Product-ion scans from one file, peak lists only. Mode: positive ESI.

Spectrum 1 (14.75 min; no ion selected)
strong (>30%): 208.10 212.10 247.10 282.40
medium (5-30%): 195.90 209.10 216.10 216.73 225.10 228.05 237.30 241.20 249.40 262.30 288.60 341.10 360.30 399.40 413.50 185.00 188.80 195.20 202.70 207.95 211.20 215.10 248.50 252.15

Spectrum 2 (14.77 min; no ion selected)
strong (>30%): 269.00 252.00 299.40 200.00 227.90 229.30 239.80 271.00 274.20 275.60 281.20 286.40 287.50 302.50 351.00 369.40 419.50 420.50
medium (5-30%): 186.40 204.90 210.00 210.90 213.00 227.20 242.90 243.10 246.00 253.00

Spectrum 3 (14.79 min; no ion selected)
strong (>30%): 271.60 322.20 188.00 195.00 203.20 211.30 213.30 225.40 228.60 247.90 257.40 263.40 269.00 317.50 331.50 334.30 359.90 427.50 185.30 185.95 186.30 189.20 207.90 208.10 208.40 210.10 211.50 218.80

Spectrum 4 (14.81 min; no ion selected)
strong (>30%): 185.50 193.90 200.20 208.12 208.50 214.00 230.10 243.10 252.30 252.50 300.10 306.70 316.00 185.00 190.20 195.90 197.20 208.05 208.80 210.40 227.50 227.90 230.60 239.20 245.00 256.20 270.90 272.00

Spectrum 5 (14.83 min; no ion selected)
strong (>30%): 213.10 225.30 315.90 419.50 197.10 203.50 208.40 211.23 213.80 227.25 228.30 248.10 258.10 262.90 263.60 274.20 281.10 292.50 312.90 317.60 341.10 419.30
medium (5-30%): 187.20 190.80 202.70 203.90 204.40 205.00

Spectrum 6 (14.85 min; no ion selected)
strong (>30%): 213.60 207.00 231.00 249.10 303.50 187.00 187.50 202.20 214.50 217.10 218.10 229.50 250.80 252.80 262.40 272.00 284.40 285.20 286.20 292.50 302.10 370.10
medium (5-30%): 187.80 188.80 189.20 202.00 212.90 244.15

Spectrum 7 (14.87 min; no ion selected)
strong (>30%): 202.46 210.70 210.90 211.40 231.00 231.30 232.90 255.10 292.10 193.30 195.10 196.00 200.70 207.92 208.08 227.20 228.40 234.20 251.93 254.40 280.40 302.30 329.70 336.00 399.00
medium (5-30%): 189.30 191.00 204.00

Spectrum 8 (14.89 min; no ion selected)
strong (>30%): 208.20 198.60 185.20 185.40 186.90 200.90 224.20 225.10 321.90 350.50 186.40 191.20 205.30 208.00 211.00 214.00 216.80 227.00 230.20 257.50 258.10 269.10 276.60 296.10 316.30 322.40 370.00 419.20

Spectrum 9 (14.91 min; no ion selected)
strong (>30%): 277.40 208.40 231.00 254.80 280.20 312.70 318.20 186.40 188.00 190.10 194.95 211.30 239.00 251.80 283.10 338.50 376.30 401.90
medium (5-30%): 202.30 203.30 203.50 207.95 211.00 211.50 252.00 268.90 271.90 273.10

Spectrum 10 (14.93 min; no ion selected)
strong (>30%): 228.03 338.50 227.26 239.30 243.90 290.60 400.20 420.40 200.10 208.18 208.90 209.97 211.10 214.10 216.17 255.60 257.90 299.00 348.50
medium (5-30%): 199.00 200.40 202.40 216.80 225.30 254.00 254.80 280.60 354.20

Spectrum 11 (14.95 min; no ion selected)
strong (>30%): 211.16
medium (5-30%): 188.20 208.10 212.90 252.90 266.00 271.00 280.40 356.20 378.40 187.80 188.40 202.00 215.30 221.30 229.00 269.10 278.90 284.40 288.20 313.40 328.60 367.50 370.30 406.00 414.50 418.70 187.30

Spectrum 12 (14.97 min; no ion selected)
strong (>30%): 207.85 185.40 235.20 216.94 230.46 352.50
medium (5-30%): 186.00 195.30 200.90 202.00 211.23 222.10 225.40 227.20 279.10 280.30 285.20 291.10 297.40 301.30 306.20 317.40 356.60 420.50 188.90 189.90 197.70 198.00

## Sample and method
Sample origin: Homo sapiens
MS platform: ABI Sciex 5500 QTrap
Strain: BT-474
Dose: 50 nM
Time: 24 h
Material: breast cancer cells
Treatment: TVB-2640
Medium: RPMI-1640 with 10% dialyzed FBS
Method: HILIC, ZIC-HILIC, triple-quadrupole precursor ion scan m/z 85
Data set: Relative concentrations of acylcarnitines in BT-474 cells treated with FASN inhibitors TVB-2640 and TVB-3166
